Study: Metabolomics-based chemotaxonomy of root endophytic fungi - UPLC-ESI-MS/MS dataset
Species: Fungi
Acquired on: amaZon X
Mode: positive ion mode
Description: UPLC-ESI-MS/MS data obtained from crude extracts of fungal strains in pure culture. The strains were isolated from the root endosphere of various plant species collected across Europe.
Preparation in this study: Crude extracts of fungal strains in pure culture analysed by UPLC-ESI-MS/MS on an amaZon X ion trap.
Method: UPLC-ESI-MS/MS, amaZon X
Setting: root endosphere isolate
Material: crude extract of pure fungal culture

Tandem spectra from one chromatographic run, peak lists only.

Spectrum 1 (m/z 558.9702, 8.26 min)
| m/z | rel. int. |
|---|---|
| 305.0896 | 13 |
| 306.0652 | 30 |
| 307.0302 | 100 |
| 308.0580 | 62 |
| 309.0150 | 14 |
| 398.3349 | 14 |
| 470.1395 | 6 |
| 471.1858 | 6 |
| 488.1293 | 99 |
| 489.1050 | 24 |
| 490.1166 | 6 |
| 515.1832 | 17 |
| 522.2549 | 7 |
| 540.2081 | 13 |

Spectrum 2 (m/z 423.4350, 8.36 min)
| m/z | rel. int. |
|---|---|
| 223.0983 | 25 |
| 277.0425 | 26 |
| 295.0680 | 85 |
| 295.1922 | 16 |
| 296.1358 | 12 |
| 351.0593 | 100 |
| 369.0940 | 51 |
| 401.1486 | 19 |
| 402.1212 | 14 |
| 403.1789 | 23 |
| 404.0322 | 17 |
| 404.2387 | 20 |
| 405.2906 | 31 |
| 406.2777 | 15 |

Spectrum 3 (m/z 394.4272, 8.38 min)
| m/z | rel. int. |
|---|---|
| 207.1373 | 18 |
| 210.0451 | 45 |
| 267.2936 | 21 |
| 268.1891 | 35 |
| 269.0835 | 18 |
| 296.0909 | 41 |
| 311.1683 | 24 |
| 322.2746 | 21 |
| 335.0112 | 26 |
| 351.9188 | 23 |
| 357.1018 | 28 |
| 364.1306 | 49 |
| 368.0543 | 19 |
| 375.2275 | 100 |

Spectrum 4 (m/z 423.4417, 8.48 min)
| m/z | rel. int. |
|---|---|
| 250.9477 | 26 |
| 277.1722 | 47 |
| 295.1655 | 84 |
| 297.1500 | 27 |
| 307.1716 | 34 |
| 351.1223 | 65 |
| 364.2194 | 35 |
| 369.1252 | 45 |
| 378.3550 | 42 |
| 404.1863 | 34 |
| 405.1357 | 100 |
| 405.9828 | 45 |
| 406.2775 | 49 |
| 407.1835 | 52 |

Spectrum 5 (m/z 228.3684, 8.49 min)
| m/z | rel. int. |
|---|---|
| 131.0487 | 29 |
| 166.9645 | 77 |
| 167.9593 | 34 |
| 181.1469 | 58 |
| 182.9638 | 90 |
| 184.0218 | 19 |
| 199.1463 | 16 |
| 204.8965 | 16 |
| 206.9286 | 18 |
| 209.0865 | 100 |
| 210.0530 | 16 |
| 211.2086 | 38 |
| 215.1782 | 24 |
| 220.9285 | 17 |

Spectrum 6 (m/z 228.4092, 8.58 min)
| m/z | rel. int. |
|---|---|
| 109.0765 | 22 |
| 110.9289 | 9 |
| 117.1466 | 10 |
| 133.1762 | 8 |
| 145.0508 | 10 |
| 167.0264 | 85 |
| 171.0528 | 14 |
| 182.9144 | 100 |
| 183.0857 | 21 |
| 186.8356 | 14 |
| 201.1155 | 13 |
| 208.0844 | 34 |
| 209.1336 | 16 |
| 216.8967 | 40 |

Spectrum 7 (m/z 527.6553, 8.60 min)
| m/z | rel. int. |
|---|---|
| 187.0897 | 12 |
| 355.2198 | 9 |
| 429.2514 | 15 |
| 430.3264 | 5 |
| 453.3697 | 100 |
| 454.3377 | 21 |
| 455.3735 | 5 |

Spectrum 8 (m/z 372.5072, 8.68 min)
| m/z | rel. int. |
|---|---|
| 184.0711 | 22 |
| 187.1286 | 5 |
| 281.1633 | 8 |
| 285.1655 | 12 |
| 324.1658 | 10 |
| 325.1835 | 7 |
| 328.2327 | 20 |
| 336.2045 | 24 |
| 337.1897 | 7 |
| 344.1649 | 15 |
| 345.1697 | 5 |
| 354.1780 | 100 |
| 355.1812 | 23 |

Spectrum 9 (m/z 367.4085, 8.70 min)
| m/z | rel. int. |
|---|---|
| 181.9148 | 6 |
| 195.0693 | 4 |
| 225.0964 | 10 |
| 227.7965 | 8 |
| 227.9990 | 12 |
| 246.0405 | 4 |
| 282.0540 | 5 |
| 322.0632 | 6 |
| 337.2087 | 100 |
| 338.2542 | 10 |
| 349.1512 | 11 |
| 350.1561 | 4 |
| 350.3266 | 6 |
| 351.0718 | 4 |

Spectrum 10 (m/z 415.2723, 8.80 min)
| m/z | rel. int. |
|---|---|
| 119.0860 | 100 |
| 120.1162 | 9 |
| 127.0299 | 6 |
| 133.0388 | 13 |
| 151.0567 | 5 |
| 247.0797 | 4 |
| 277.0467 | 14 |
| 279.1025 | 5 |
| 295.0255 | 28 |
| 397.1501 | 11 |

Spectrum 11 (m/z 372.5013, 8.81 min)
| m/z | rel. int. |
|---|---|
| 184.0408 | 13 |
| 203.1288 | 7 |
| 225.1425 | 5 |
| 237.0465 | 4 |
| 280.0923 | 4 |
| 310.2410 | 13 |
| 324.1216 | 6 |
| 326.1105 | 4 |
| 328.1936 | 5 |
| 336.1787 | 12 |
| 342.2124 | 5 |
| 344.2040 | 52 |
| 354.2012 | 100 |
| 355.2244 | 11 |

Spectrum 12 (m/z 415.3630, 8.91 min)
| m/z | rel. int. |
|---|---|
| 119.0785 | 100 |
| 120.1074 | 8 |
| 127.0389 | 10 |
| 133.0871 | 16 |
| 246.9871 | 6 |
| 259.0221 | 5 |
| 277.0483 | 7 |
| 279.0549 | 6 |
| 295.0990 | 32 |
| 396.1693 | 5 |
| 397.1534 | 11 |
| 398.2398 | 7 |

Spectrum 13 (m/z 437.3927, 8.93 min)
| m/z | rel. int. |
|---|---|
| 161.0967 | 15 |
| 231.2047 | 9 |
| 240.8916 | 10 |
| 303.0785 | 100 |
| 304.1859 | 27 |
| 365.1263 | 8 |
| 378.1833 | 13 |
| 379.2067 | 11 |
| 401.1226 | 16 |
| 404.1655 | 9 |
| 407.1370 | 9 |
| 418.1460 | 8 |
| 419.0426 | 11 |
| 419.2598 | 12 |

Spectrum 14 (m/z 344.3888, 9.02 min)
| m/z | rel. int. |
|---|---|
| 138.0790 | 5 |
| 156.0321 | 37 |
| 316.1516 | 100 |
| 317.1324 | 18 |

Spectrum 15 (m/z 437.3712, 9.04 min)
| m/z | rel. int. |
|---|---|
| 173.0012 | 55 |
| 299.0776 | 23 |
| 303.1025 | 84 |
| 304.0366 | 42 |
| 341.1849 | 70 |
| 378.2135 | 79 |
| 379.2509 | 32 |
| 392.0830 | 30 |
| 405.2309 | 34 |
| 417.2406 | 38 |
| 418.2288 | 70 |
| 419.2555 | 100 |
| 420.3446 | 39 |
| 421.2020 | 23 |

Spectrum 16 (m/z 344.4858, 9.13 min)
| m/z | rel. int. |
|---|---|
| 156.0712 | 33 |
| 181.9964 | 12 |
| 184.0654 | 10 |
| 244.9476 | 9 |
| 284.2618 | 42 |
| 295.1331 | 10 |
| 298.1450 | 7 |
| 308.0957 | 7 |
| 316.1730 | 100 |
| 317.1595 | 9 |
| 325.0990 | 9 |
| 325.3738 | 10 |
| 326.2089 | 19 |
| 342.3942 | 6 |

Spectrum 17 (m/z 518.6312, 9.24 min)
| m/z | rel. int. |
|---|---|
| 184.0451 | 100 |
| 185.0726 | 5 |
| 500.2922 | 97 |
| 501.2582 | 27 |

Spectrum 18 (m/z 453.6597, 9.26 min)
| m/z | rel. int. |
|---|---|
| 175.1079 | 8 |
| 187.1012 | 74 |
| 188.1295 | 22 |
| 197.0991 | 8 |
| 212.1047 | 30 |
| 213.0833 | 13 |
| 225.0265 | 8 |
| 226.1375 | 21 |
| 227.1081 | 19 |
| 283.1824 | 8 |
| 355.2092 | 100 |
| 356.1862 | 20 |
| 435.3154 | 10 |
| 436.1621 | 8 |

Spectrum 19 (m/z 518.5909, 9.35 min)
| m/z | rel. int. |
|---|---|
| 184.0440 | 60 |
| 185.0402 | 5 |
| 446.2740 | 6 |
| 472.1403 | 6 |
| 473.2048 | 4 |
| 499.2594 | 19 |
| 500.2943 | 100 |
| 501.2876 | 29 |
| 502.2876 | 8 |

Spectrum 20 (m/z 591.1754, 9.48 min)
| m/z | rel. int. |
|---|---|
| 202.9856 | 83 |
| 289.0505 | 20 |
| 317.2419 | 28 |
| 322.1636 | 100 |
| 393.2250 | 82 |
| 413.3511 | 19 |
| 427.2455 | 54 |
| 546.0781 | 39 |
| 566.1726 | 19 |
| 571.3217 | 54 |
| 572.2430 | 97 |
| 573.2273 | 84 |
| 574.1850 | 69 |
| 575.2148 | 23 |

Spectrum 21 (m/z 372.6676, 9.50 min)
| m/z | rel. int. |
|---|---|
| 166.0717 | 18 |
| 184.0966 | 14 |
| 188.0491 | 19 |
| 268.3092 | 17 |
| 310.2841 | 10 |
| 315.2368 | 17 |
| 326.1276 | 39 |
| 327.2748 | 11 |
| 336.1170 | 14 |
| 344.1807 | 100 |
| 345.2230 | 13 |
| 353.1910 | 21 |
| 354.2023 | 90 |
| 355.1507 | 20 |

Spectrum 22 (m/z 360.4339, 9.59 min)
| m/z | rel. int. |
|---|---|
| 264.2550 | 29 |
| 265.2814 | 17 |
| 282.2644 | 33 |
| 300.2544 | 69 |
| 301.2639 | 14 |
| 324.2751 | 33 |
| 325.2296 | 7 |
| 342.2913 | 100 |
| 343.2906 | 25 |

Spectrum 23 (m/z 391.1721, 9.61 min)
| m/z | rel. int. |
|---|---|
| 203.1619 | 29 |
| 225.0830 | 18 |
| 249.1287 | 17 |
| 251.0741 | 13 |
| 261.1014 | 33 |
| 265.1472 | 19 |
| 267.0787 | 36 |
| 279.1313 | 11 |
| 303.1498 | 12 |
| 321.2277 | 30 |
| 371.1581 | 22 |
| 372.2741 | 32 |
| 373.2534 | 100 |
| 374.2192 | 36 |

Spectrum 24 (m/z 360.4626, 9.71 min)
| m/z | rel. int. |
|---|---|
| 264.2450 | 24 |
| 265.2780 | 16 |
| 266.1533 | 5 |
| 282.2755 | 38 |
| 283.2097 | 4 |
| 300.2444 | 50 |
| 301.2087 | 5 |
| 324.3267 | 33 |
| 341.1559 | 9 |
| 342.2692 | 100 |
| 343.1766 | 8 |

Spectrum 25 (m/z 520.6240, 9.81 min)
| m/z | rel. int. |
|---|---|
| 184.0383 | 100 |
| 502.2870 | 74 |
| 503.2899 | 16 |

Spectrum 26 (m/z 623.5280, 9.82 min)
| m/z | rel. int. |
|---|---|
| 351.0619 | 10 |
| 369.1009 | 43 |
| 405.1288 | 5 |
| 423.1614 | 100 |
| 424.2711 | 10 |
| 441.1501 | 20 |
| 477.1733 | 35 |
| 478.3325 | 10 |
| 495.2615 | 33 |
| 496.2702 | 7 |
| 551.1506 | 68 |
| 552.2084 | 17 |
| 569.1748 | 61 |
| 570.1789 | 15 |

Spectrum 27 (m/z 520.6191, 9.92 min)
| m/z | rel. int. |
|---|---|
| 184.0534 | 31 |
| 502.3385 | 100 |
| 503.3075 | 34 |
| 504.3026 | 4 |

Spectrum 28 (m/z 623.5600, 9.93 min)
| m/z | rel. int. |
|---|---|
| 369.1481 | 30 |
| 423.1566 | 100 |
| 441.1750 | 22 |
| 477.2761 | 52 |
| 495.2458 | 64 |
| 551.1594 | 69 |
| 569.1793 | 66 |
| 570.1732 | 27 |
| 576.1823 | 20 |
| 581.2990 | 28 |
| 593.3363 | 21 |
| 605.2408 | 28 |
| 606.2468 | 27 |
| 607.3599 | 19 |

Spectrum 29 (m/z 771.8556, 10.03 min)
| m/z | rel. int. |
|---|---|
| 511.1933 | 5 |
| 567.3408 | 9 |
| 597.2584 | 12 |
| 711.4136 | 20 |
| 712.3654 | 12 |
| 713.4090 | 5 |
| 741.4366 | 100 |
| 742.3857 | 51 |
| 743.4174 | 16 |
| 753.4039 | 14 |
| 754.3967 | 9 |

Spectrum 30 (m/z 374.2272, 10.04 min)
| m/z | rel. int. |
|---|---|
| 163.1447 | 21 |
| 169.9983 | 12 |
| 184.0591 | 38 |
| 213.1542 | 33 |
| 214.1359 | 7 |
| 282.3038 | 13 |
| 318.1971 | 15 |
| 328.1949 | 10 |
| 344.2011 | 27 |
| 346.1562 | 35 |
| 354.1686 | 36 |
| 355.1682 | 24 |
| 356.1687 | 100 |
| 357.1509 | 39 |

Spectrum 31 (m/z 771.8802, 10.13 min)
| m/z | rel. int. |
|---|---|
| 567.2349 | 12 |
| 597.2635 | 7 |
| 711.3772 | 21 |
| 712.3707 | 13 |
| 741.4193 | 100 |
| 742.3648 | 47 |
| 743.3681 | 10 |
| 753.3304 | 7 |

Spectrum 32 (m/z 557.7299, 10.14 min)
| m/z | rel. int. |
|---|---|
| 199.0651 | 13 |
| 279.1724 | 14 |
| 353.1430 | 65 |
| 401.2498 | 16 |
| 405.2315 | 19 |
| 425.2068 | 20 |
| 503.4256 | 55 |
| 521.4076 | 100 |
| 522.4200 | 36 |
| 525.1782 | 16 |
| 538.3079 | 15 |
| 539.2047 | 46 |
| 539.4303 | 83 |
| 540.3972 | 58 |

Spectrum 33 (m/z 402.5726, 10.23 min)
| m/z | rel. int. |
|---|---|
| 264.2884 | 24 |
| 265.2582 | 22 |
| 266.2354 | 6 |
| 282.2647 | 27 |
| 283.3149 | 5 |
| 324.2927 | 61 |
| 325.3079 | 18 |
| 342.3188 | 58 |
| 343.3044 | 11 |
| 384.3045 | 100 |
| 385.3084 | 20 |

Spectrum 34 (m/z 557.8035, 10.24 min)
| m/z | rel. int. |
|---|---|
| 171.0969 | 18 |
| 249.2097 | 43 |
| 255.1490 | 11 |
| 283.1920 | 21 |
| 301.1195 | 25 |
| 353.1467 | 26 |
| 407.2054 | 26 |
| 408.2601 | 15 |
| 416.1966 | 28 |
| 425.2455 | 47 |
| 538.2649 | 34 |
| 539.2372 | 29 |
| 540.2723 | 100 |
| 541.3254 | 11 |

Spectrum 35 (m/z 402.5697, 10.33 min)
| m/z | rel. int. |
|---|---|
| 264.2536 | 20 |
| 265.2360 | 28 |
| 266.3239 | 7 |
| 282.2695 | 23 |
| 283.2918 | 9 |
| 324.2803 | 59 |
| 325.2760 | 13 |
| 326.2993 | 4 |
| 342.2879 | 57 |
| 343.3141 | 14 |
| 383.3063 | 7 |
| 384.3126 | 100 |
| 385.2754 | 23 |

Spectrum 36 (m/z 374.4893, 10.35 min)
| m/z | rel. int. |
|---|---|
| 144.0315 | 8 |
| 170.1318 | 5 |
| 186.0467 | 5 |
| 189.0517 | 7 |
| 346.2719 | 12 |
| 356.2039 | 100 |
| 357.2042 | 29 |

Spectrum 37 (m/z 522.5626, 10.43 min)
| m/z | rel. int. |
|---|---|
| 184.0590 | 100 |
| 185.0415 | 5 |
| 504.3237 | 84 |
| 505.2868 | 21 |
| 506.2176 | 5 |

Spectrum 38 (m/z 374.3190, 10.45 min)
| m/z | rel. int. |
|---|---|
| 170.0640 | 11 |
| 175.1558 | 7 |
| 189.1937 | 6 |
| 200.0518 | 4 |
| 344.1832 | 11 |
| 345.2250 | 6 |
| 346.2343 | 17 |
| 347.2526 | 5 |
| 354.1835 | 31 |
| 355.1484 | 12 |
| 356.1611 | 100 |
| 357.2011 | 18 |

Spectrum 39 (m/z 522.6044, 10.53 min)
| m/z | rel. int. |
|---|---|
| 184.0166 | 100 |
| 184.9833 | 6 |
| 504.3435 | 84 |
| 505.3695 | 29 |
| 506.3553 | 7 |

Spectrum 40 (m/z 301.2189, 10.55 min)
| m/z | rel. int. |
|---|---|
| 171.0037 | 23 |
| 198.0222 | 5 |
| 240.1487 | 6 |
| 245.0482 | 100 |
| 246.0809 | 12 |
| 272.2403 | 6 |
| 281.1416 | 11 |
| 282.0220 | 9 |
| 282.2540 | 5 |
| 283.0996 | 7 |

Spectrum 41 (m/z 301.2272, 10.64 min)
| m/z | rel. int. |
|---|---|
| 118.0797 | 9 |
| 170.9469 | 24 |
| 245.0696 | 56 |
| 247.0425 | 9 |
| 254.3051 | 19 |
| 265.1573 | 13 |
| 270.2301 | 57 |
| 271.2274 | 12 |
| 274.1468 | 12 |
| 280.0531 | 8 |
| 281.0400 | 28 |
| 281.9486 | 12 |
| 282.2709 | 100 |
| 283.3132 | 15 |

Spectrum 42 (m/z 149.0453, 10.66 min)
| m/z | rel. int. |
|---|---|
| 149.0211 | 100 |

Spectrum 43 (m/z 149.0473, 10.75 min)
| m/z | rel. int. |
|---|---|
| 145.4591 | 100 |

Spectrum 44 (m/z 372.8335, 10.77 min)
| m/z | rel. int. |
|---|---|
| 144.0202 | 9 |
| 170.0633 | 8 |
| 175.1480 | 22 |
| 177.1462 | 8 |
| 283.2443 | 52 |
| 284.1861 | 9 |
| 300.2416 | 9 |
| 310.2541 | 11 |
| 344.1861 | 7 |
| 346.2127 | 33 |
| 353.2471 | 8 |
| 354.2056 | 23 |
| 355.3068 | 10 |
| 356.1801 | 100 |

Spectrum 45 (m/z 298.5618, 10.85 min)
| m/z | rel. int. |
|---|---|
| 147.9591 | 15 |
| 219.1758 | 6 |
| 260.9893 | 7 |
| 268.2407 | 14 |
| 279.2602 | 100 |
| 280.0615 | 5 |

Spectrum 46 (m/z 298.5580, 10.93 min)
| m/z | rel. int. |
|---|---|
| 179.1810 | 16 |
| 179.9751 | 16 |
| 183.1781 | 23 |
| 243.3025 | 8 |
| 263.2094 | 14 |
| 278.7774 | 28 |
| 279.2124 | 100 |
| 280.1115 | 75 |
| 281.0839 | 6 |

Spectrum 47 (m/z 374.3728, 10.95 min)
| m/z | rel. int. |
|---|---|
| 170.0483 | 6 |
| 175.1399 | 17 |
| 177.1754 | 6 |
| 184.0536 | 5 |
| 200.0446 | 8 |
| 346.2139 | 34 |
| 347.2838 | 4 |
| 356.2265 | 100 |
| 357.1755 | 22 |

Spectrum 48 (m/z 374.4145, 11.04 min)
| m/z | rel. int. |
|---|---|
| 144.0412 | 6 |
| 175.1346 | 14 |
| 176.0941 | 4 |
| 177.1546 | 7 |
| 200.0689 | 11 |
| 205.1902 | 5 |
| 346.2080 | 31 |
| 347.2342 | 6 |
| 356.1924 | 100 |
| 357.1790 | 25 |

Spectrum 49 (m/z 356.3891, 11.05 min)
| m/z | rel. int. |
|---|---|
| 142.0595 | 18 |
| 144.0552 | 18 |
| 173.1210 | 23 |
| 184.0329 | 32 |
| 187.1829 | 20 |
| 213.1280 | 52 |
| 260.0656 | 24 |
| 300.1432 | 29 |
| 302.1092 | 100 |
| 303.1000 | 48 |
| 314.1661 | 44 |
| 315.1169 | 24 |
| 326.1954 | 27 |
| 339.1454 | 19 |

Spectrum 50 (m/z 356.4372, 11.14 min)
| m/z | rel. int. |
|---|---|
| 144.0415 | 22 |
| 173.0996 | 16 |
| 213.1267 | 47 |
| 260.0379 | 15 |
| 288.1363 | 16 |
| 300.1273 | 24 |
| 302.1138 | 100 |
| 303.0977 | 34 |
| 314.1548 | 44 |
| 315.1505 | 21 |
| 326.2202 | 25 |
| 327.1830 | 13 |
| 338.1538 | 21 |
| 339.1627 | 15 |

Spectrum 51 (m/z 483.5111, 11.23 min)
| m/z | rel. int. |
|---|---|
| 163.0100 | 13 |
| 228.0874 | 5 |
| 255.9001 | 6 |
| 353.1492 | 9 |
| 355.0580 | 8 |
| 396.0728 | 9 |
| 421.3241 | 50 |
| 422.2737 | 23 |
| 439.3242 | 100 |
| 440.3563 | 28 |
| 464.2866 | 10 |
| 465.2682 | 26 |
| 466.3991 | 11 |
| 467.1374 | 8 |

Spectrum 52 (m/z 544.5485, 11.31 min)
| m/z | rel. int. |
|---|---|
| 175.0736 | 20 |
| 213.1479 | 4 |
| 251.1602 | 4 |
| 267.1003 | 8 |
| 269.1486 | 13 |
| 375.2943 | 7 |
| 377.3134 | 100 |
| 378.2595 | 27 |
| 393.2374 | 23 |
| 394.2610 | 8 |
| 411.2718 | 30 |
| 412.2945 | 8 |
| 526.2528 | 4 |

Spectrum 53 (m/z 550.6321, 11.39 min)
| m/z | rel. int. |
|---|---|
| 236.0678 | 100 |
| 237.0497 | 10 |
| 238.0974 | 7 |
| 294.1175 | 10 |
| 448.3803 | 5 |
| 504.3363 | 5 |

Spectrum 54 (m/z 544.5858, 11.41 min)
| m/z | rel. int. |
|---|---|
| 175.0956 | 13 |
| 185.0572 | 8 |
| 211.1107 | 5 |
| 269.1660 | 9 |
| 270.2455 | 6 |
| 305.1425 | 6 |
| 309.1842 | 6 |
| 376.2026 | 6 |
| 377.3156 | 100 |
| 378.3312 | 42 |
| 393.3389 | 25 |
| 394.2881 | 8 |
| 411.2833 | 26 |
| 525.3394 | 17 |

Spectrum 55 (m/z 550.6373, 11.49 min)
| m/z | rel. int. |
|---|---|
| 167.0525 | 5 |
| 236.0507 | 100 |
| 237.0189 | 12 |
| 238.1035 | 7 |
| 294.0552 | 17 |
| 295.0639 | 13 |
| 343.1451 | 8 |
| 393.1651 | 7 |
| 405.2192 | 8 |
| 504.3886 | 5 |
| 531.2795 | 6 |
| 532.3290 | 15 |
| 533.3690 | 7 |
| 534.3628 | 8 |

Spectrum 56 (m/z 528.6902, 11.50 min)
| m/z | rel. int. |
|---|---|
| 255.1022 | 7 |
| 272.1531 | 5 |
| 273.1147 | 16 |
| 394.3119 | 4 |
| 428.0863 | 5 |
| 497.1495 | 5 |
| 509.3477 | 5 |
| 510.3936 | 100 |
| 511.3717 | 54 |
| 512.3501 | 10 |

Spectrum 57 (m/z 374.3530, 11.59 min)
| m/z | rel. int. |
|---|---|
| 170.1252 | 6 |
| 175.1769 | 19 |
| 177.1481 | 4 |
| 184.0800 | 5 |
| 200.0876 | 7 |
| 205.2002 | 5 |
| 344.1583 | 8 |
| 346.1820 | 35 |
| 347.2305 | 8 |
| 356.1814 | 100 |
| 357.1906 | 25 |

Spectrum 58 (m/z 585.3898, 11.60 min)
| m/z | rel. int. |
|---|---|
| 396.1643 | 100 |
| 397.1834 | 21 |
| 568.3649 | 11 |

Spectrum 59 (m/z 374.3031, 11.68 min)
| m/z | rel. int. |
|---|---|
| 170.0508 | 6 |
| 175.1432 | 15 |
| 177.1436 | 5 |
| 200.0913 | 7 |
| 346.1860 | 26 |
| 347.2232 | 7 |
| 356.1896 | 100 |
| 357.1872 | 23 |

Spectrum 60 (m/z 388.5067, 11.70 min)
| m/z | rel. int. |
|---|---|
| 144.0301 | 6 |
| 170.0396 | 15 |
| 177.1735 | 7 |
| 184.0534 | 17 |
| 189.1808 | 10 |
| 191.1612 | 34 |
| 200.0366 | 7 |
| 245.1360 | 6 |
| 252.0974 | 9 |
| 360.2240 | 100 |
| 361.2395 | 23 |
| 362.2525 | 6 |
| 370.2062 | 96 |
| 371.2184 | 18 |

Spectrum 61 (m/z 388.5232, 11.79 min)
| m/z | rel. int. |
|---|---|
| 170.0404 | 14 |
| 184.0542 | 9 |
| 189.1770 | 7 |
| 191.1675 | 23 |
| 217.1389 | 4 |
| 219.1049 | 5 |
| 252.1114 | 5 |
| 304.1500 | 4 |
| 346.2350 | 6 |
| 360.2115 | 100 |
| 361.1906 | 8 |
| 370.1970 | 80 |
| 371.1855 | 10 |

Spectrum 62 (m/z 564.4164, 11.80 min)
| m/z | rel. int. |
|---|---|
| 236.0897 | 100 |
| 237.0516 | 14 |
| 238.0411 | 10 |
| 294.1073 | 11 |
| 383.6913 | 6 |
| 384.1589 | 12 |
| 384.7072 | 27 |
| 385.2214 | 62 |
| 385.6754 | 52 |
| 386.2369 | 21 |
| 386.7007 | 8 |
| 546.3060 | 20 |
| 547.1340 | 9 |
| 547.3990 | 8 |

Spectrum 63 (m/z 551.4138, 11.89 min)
| m/z | rel. int. |
|---|---|
| 166.9946 | 9 |
| 180.0585 | 49 |
| 181.0502 | 9 |
| 193.9934 | 7 |
| 222.0798 | 100 |
| 223.0984 | 35 |
| 383.1531 | 64 |
| 383.6898 | 56 |
| 384.1756 | 55 |
| 384.6807 | 11 |
| 411.2213 | 8 |
| 515.2583 | 9 |
| 531.3002 | 7 |
| 533.2296 | 11 |

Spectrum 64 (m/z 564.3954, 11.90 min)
| m/z | rel. int. |
|---|---|
| 236.0578 | 100 |
| 237.1346 | 16 |
| 294.0938 | 14 |
| 313.2601 | 13 |
| 391.1942 | 14 |
| 396.1689 | 36 |
| 475.2972 | 13 |
| 490.3843 | 47 |
| 517.4780 | 12 |
| 545.3811 | 31 |
| 546.1432 | 18 |
| 546.3621 | 49 |
| 547.2026 | 21 |
| 548.3733 | 15 |

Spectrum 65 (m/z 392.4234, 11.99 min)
| m/z | rel. int. |
|---|---|
| 172.0701 | 32 |
| 174.0849 | 26 |
| 239.1312 | 27 |
| 247.0971 | 23 |
| 265.1291 | 72 |
| 266.1222 | 25 |
| 267.1785 | 73 |
| 307.1794 | 23 |
| 321.2128 | 38 |
| 322.2016 | 31 |
| 333.2716 | 24 |
| 373.2288 | 100 |
| 374.2424 | 41 |
| 375.2797 | 46 |

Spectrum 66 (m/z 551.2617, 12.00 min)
| m/z | rel. int. |
|---|---|
| 180.0898 | 45 |
| 234.9747 | 60 |
| 236.0535 | 20 |
| 374.2785 | 23 |
| 383.2159 | 33 |
| 393.2189 | 27 |
| 475.2159 | 27 |
| 489.3369 | 39 |
| 490.3593 | 31 |
| 517.2452 | 26 |
| 531.2923 | 52 |
| 532.3876 | 59 |
| 533.3181 | 100 |
| 534.2687 | 46 |

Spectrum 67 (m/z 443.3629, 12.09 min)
| m/z | rel. int. |
|---|---|
| 291.1202 | 6 |
| 301.1806 | 13 |
| 303.1675 | 26 |
| 379.3351 | 9 |
| 397.2619 | 19 |
| 398.3192 | 8 |
| 406.3023 | 5 |
| 407.2844 | 70 |
| 408.2954 | 18 |
| 415.2070 | 5 |
| 423.3720 | 29 |
| 424.3167 | 90 |
| 425.2886 | 100 |
| 426.2704 | 36 |

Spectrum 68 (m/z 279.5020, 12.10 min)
| m/z | rel. int. |
|---|---|
| 133.0704 | 26 |
| 149.0296 | 76 |
| 163.1627 | 24 |
| 173.0834 | 36 |
| 177.0861 | 35 |
| 180.0304 | 100 |
| 181.0942 | 25 |
| 195.1393 | 27 |
| 205.0075 | 23 |
| 219.2057 | 40 |
| 243.2829 | 66 |
| 244.0327 | 25 |
| 261.1968 | 92 |
| 262.1389 | 26 |

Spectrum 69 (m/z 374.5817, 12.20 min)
| m/z | rel. int. |
|---|---|
| 170.0215 | 6 |
| 175.1122 | 16 |
| 177.1003 | 6 |
| 200.0163 | 6 |
| 249.1204 | 5 |
| 346.2150 | 34 |
| 347.2088 | 7 |
| 356.1776 | 100 |
| 357.1902 | 20 |

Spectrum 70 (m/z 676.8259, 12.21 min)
| m/z | rel. int. |
|---|---|
| 218.0992 | 10 |
| 232.1116 | 7 |
| 336.1479 | 85 |
| 337.1585 | 15 |
| 350.1531 | 36 |
| 351.1268 | 10 |
| 354.1696 | 10 |
| 368.1133 | 6 |
| 449.2019 | 11 |
| 463.2387 | 24 |
| 549.2794 | 34 |
| 550.2471 | 8 |
| 563.2596 | 100 |
| 564.2577 | 28 |

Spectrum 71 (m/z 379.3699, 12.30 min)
| m/z | rel. int. |
|---|---|
| 145.0913 | 34 |
| 157.0820 | 22 |
| 159.0903 | 28 |
| 171.0891 | 18 |
| 185.0972 | 32 |
| 197.1146 | 26 |
| 199.0881 | 40 |
| 213.1215 | 20 |
| 239.1333 | 24 |
| 253.1520 | 100 |
| 295.1965 | 78 |
| 296.2453 | 24 |
| 309.1922 | 88 |
| 323.2353 | 19 |

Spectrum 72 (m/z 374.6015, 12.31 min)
| m/z | rel. int. |
|---|---|
| 170.0548 | 6 |
| 175.1225 | 16 |
| 177.2247 | 8 |
| 184.0484 | 5 |
| 200.0152 | 7 |
| 205.2395 | 8 |
| 249.1584 | 22 |
| 251.1700 | 11 |
| 262.1786 | 4 |
| 291.1805 | 8 |
| 346.2036 | 33 |
| 347.1712 | 8 |
| 356.1868 | 100 |
| 357.2110 | 26 |

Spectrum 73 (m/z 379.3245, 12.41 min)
| m/z | rel. int. |
|---|---|
| 145.0972 | 26 |
| 157.1085 | 48 |
| 159.0861 | 40 |
| 171.0909 | 66 |
| 185.1300 | 33 |
| 197.1048 | 23 |
| 199.0675 | 35 |
| 239.1446 | 20 |
| 251.1956 | 19 |
| 253.1732 | 100 |
| 267.1291 | 18 |
| 293.1839 | 38 |
| 295.2113 | 71 |
| 309.2604 | 60 |

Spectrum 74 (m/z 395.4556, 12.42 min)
| m/z | rel. int. |
|---|---|
| 251.1981 | 23 |
| 253.1367 | 8 |
| 269.1465 | 29 |
| 271.1502 | 7 |
| 279.1634 | 7 |
| 283.1901 | 9 |
| 293.1828 | 23 |
| 307.2394 | 20 |
| 311.2098 | 100 |
| 312.2330 | 17 |
| 325.2244 | 15 |
| 376.2842 | 11 |
| 377.2908 | 79 |
| 378.2880 | 14 |

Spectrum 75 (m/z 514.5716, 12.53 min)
| m/z | rel. int. |
|---|---|
| 255.2263 | 24 |
| 297.2051 | 23 |
| 311.2631 | 9 |
| 380.2269 | 9 |
| 381.3294 | 100 |
| 382.2756 | 21 |
| 472.1047 | 8 |
| 497.1885 | 9 |
| 498.2628 | 7 |

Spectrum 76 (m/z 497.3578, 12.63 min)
| m/z | rel. int. |
|---|---|
| 231.1697 | 15 |
| 289.1781 | 19 |
| 364.1000 | 14 |
| 369.2335 | 14 |
| 373.2191 | 100 |
| 390.2143 | 30 |
| 392.0706 | 25 |
| 451.2466 | 24 |
| 456.3656 | 16 |
| 463.4057 | 48 |
| 477.4571 | 27 |
| 478.2888 | 17 |
| 479.3267 | 40 |
| 480.3441 | 21 |

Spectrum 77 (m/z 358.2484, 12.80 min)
| m/z | rel. int. |
|---|---|
| 128.0788 | 5 |
| 154.0839 | 12 |
| 168.0850 | 6 |
| 175.1314 | 8 |
| 177.1608 | 18 |
| 184.1192 | 7 |
| 189.1760 | 5 |
| 205.1572 | 11 |
| 330.2013 | 68 |
| 331.2057 | 19 |
| 340.1793 | 100 |
| 341.1698 | 21 |

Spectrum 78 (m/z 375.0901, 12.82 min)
| m/z | rel. int. |
|---|---|
| 170.0841 | 9 |
| 175.0998 | 11 |
| 177.1155 | 6 |
| 200.0975 | 8 |
| 209.1162 | 5 |
| 223.1293 | 11 |
| 225.0905 | 5 |
| 249.1176 | 27 |
| 250.1682 | 12 |
| 251.1424 | 16 |
| 346.1996 | 37 |
| 347.1995 | 7 |
| 356.1917 | 100 |
| 357.1661 | 21 |

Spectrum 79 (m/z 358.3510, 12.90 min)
| m/z | rel. int. |
|---|---|
| 128.0780 | 4 |
| 154.0554 | 12 |
| 175.1236 | 9 |
| 177.1481 | 11 |
| 184.0413 | 8 |
| 203.1517 | 4 |
| 205.1908 | 10 |
| 212.1724 | 5 |
| 330.2311 | 69 |
| 331.1551 | 6 |
| 340.1870 | 100 |
| 341.1107 | 5 |

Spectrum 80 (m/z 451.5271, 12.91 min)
| m/z | rel. int. |
|---|---|
| 149.1189 | 40 |
| 238.8968 | 53 |
| 292.3367 | 72 |
| 298.1469 | 42 |
| 323.0848 | 41 |
| 324.1527 | 100 |
| 325.2854 | 71 |
| 326.1113 | 90 |
| 374.1286 | 41 |
| 394.3654 | 57 |
| 405.7404 | 38 |
| 433.2545 | 82 |
| 434.2046 | 56 |
| 435.3059 | 46 |

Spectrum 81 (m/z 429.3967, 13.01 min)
| m/z | rel. int. |
|---|---|
| 269.1246 | 7 |
| 283.2345 | 6 |
| 285.1630 | 9 |
| 287.1514 | 10 |
| 303.1567 | 7 |
| 315.1418 | 9 |
| 365.2454 | 8 |
| 383.2958 | 21 |
| 393.2618 | 25 |
| 394.2331 | 5 |
| 409.3156 | 100 |
| 410.2769 | 63 |
| 411.2887 | 75 |
| 412.3553 | 11 |

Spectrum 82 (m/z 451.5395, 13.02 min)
| m/z | rel. int. |
|---|---|
| 184.2253 | 8 |
| 239.0751 | 15 |
| 283.0934 | 13 |
| 310.3229 | 16 |
| 312.3516 | 100 |
| 313.2805 | 10 |
| 337.1018 | 14 |
| 405.2520 | 9 |
| 407.3427 | 12 |
| 419.2891 | 11 |
| 431.3446 | 11 |
| 433.3539 | 9 |
| 435.2933 | 15 |
| 449.2723 | 9 |

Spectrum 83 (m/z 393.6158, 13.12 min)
| m/z | rel. int. |
|---|---|
| 227.0946 | 12 |
| 239.1249 | 6 |
| 249.1319 | 17 |
| 251.1736 | 7 |
| 267.1436 | 23 |
| 268.1327 | 11 |
| 269.1109 | 7 |
| 281.1972 | 6 |
| 291.1617 | 9 |
| 305.2278 | 11 |
| 309.1913 | 16 |
| 323.2002 | 13 |
| 375.2747 | 100 |
| 376.2943 | 24 |

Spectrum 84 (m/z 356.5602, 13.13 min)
| m/z | rel. int. |
|---|---|
| 168.0485 | 6 |
| 173.1223 | 6 |
| 187.0580 | 5 |
| 213.1767 | 7 |
| 225.1050 | 8 |
| 281.1702 | 18 |
| 282.1380 | 6 |
| 283.2545 | 5 |
| 310.1812 | 6 |
| 320.2187 | 6 |
| 328.1970 | 100 |
| 329.2044 | 28 |
| 338.1478 | 65 |
| 339.2773 | 12 |

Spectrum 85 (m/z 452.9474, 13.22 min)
| m/z | rel. int. |
|---|---|
| 172.1958 | 7 |
| 310.3848 | 18 |
| 312.3771 | 100 |
| 313.3735 | 20 |
| 409.3172 | 8 |
| 411.1678 | 4 |

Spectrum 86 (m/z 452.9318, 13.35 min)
| m/z | rel. int. |
|---|---|
| 184.1669 | 4 |
| 312.3714 | 100 |
| 390.3439 | 9 |
| 391.3034 | 63 |
| 392.3572 | 12 |
| 409.2133 | 8 |
| 433.2885 | 4 |
| 435.3878 | 4 |

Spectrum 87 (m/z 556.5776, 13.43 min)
| m/z | rel. int. |
|---|---|
| 198.1093 | 31 |
| 216.1497 | 18 |
| 240.1742 | 10 |
| 258.1482 | 100 |
| 259.1215 | 10 |
| 264.2581 | 25 |
| 265.2456 | 14 |
| 384.2799 | 13 |
| 418.3949 | 9 |
| 436.4159 | 17 |
| 478.4208 | 14 |
| 496.3795 | 28 |
| 538.3695 | 45 |
| 539.3925 | 15 |

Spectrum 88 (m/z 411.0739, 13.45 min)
| m/z | rel. int. |
|---|---|
| 191.0559 | 14 |
| 213.0737 | 6 |
| 215.1163 | 7 |
| 217.0949 | 5 |
| 267.1584 | 19 |
| 269.1526 | 11 |
| 285.1094 | 10 |
| 297.1451 | 8 |
| 309.1292 | 5 |
| 327.2789 | 6 |
| 391.3065 | 24 |
| 392.3300 | 9 |
| 393.2971 | 100 |
| 394.2970 | 12 |

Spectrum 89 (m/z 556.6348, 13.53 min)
| m/z | rel. int. |
|---|---|
| 198.1498 | 35 |
| 199.1651 | 18 |
| 258.1428 | 100 |
| 259.1277 | 20 |
| 264.2783 | 27 |
| 283.2808 | 12 |
| 300.2884 | 12 |
| 418.4066 | 11 |
| 478.3771 | 20 |
| 496.3958 | 41 |
| 519.2245 | 16 |
| 537.3607 | 13 |
| 538.3636 | 46 |
| 539.2982 | 27 |

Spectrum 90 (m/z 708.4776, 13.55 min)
| m/z | rel. int. |
|---|---|
| 335.1914 | 23 |
| 336.2290 | 7 |
| 396.1854 | 100 |
| 397.1953 | 24 |
| 442.2737 | 9 |
| 460.2284 | 38 |
| 461.2248 | 8 |
| 633.3718 | 7 |
| 634.4227 | 16 |
| 670.4223 | 15 |
| 671.3615 | 12 |
| 672.4862 | 7 |
| 690.3664 | 12 |
| 706.4611 | 7 |

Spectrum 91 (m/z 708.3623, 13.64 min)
| m/z | rel. int. |
|---|---|
| 335.2202 | 36 |
| 337.2715 | 23 |
| 396.2270 | 100 |
| 397.1837 | 21 |
| 460.2329 | 21 |
| 486.2045 | 68 |
| 487.2061 | 20 |
| 633.4470 | 47 |
| 634.4627 | 23 |
| 669.4415 | 47 |
| 670.4093 | 52 |
| 671.3884 | 35 |
| 688.4210 | 16 |
| 706.4335 | 20 |
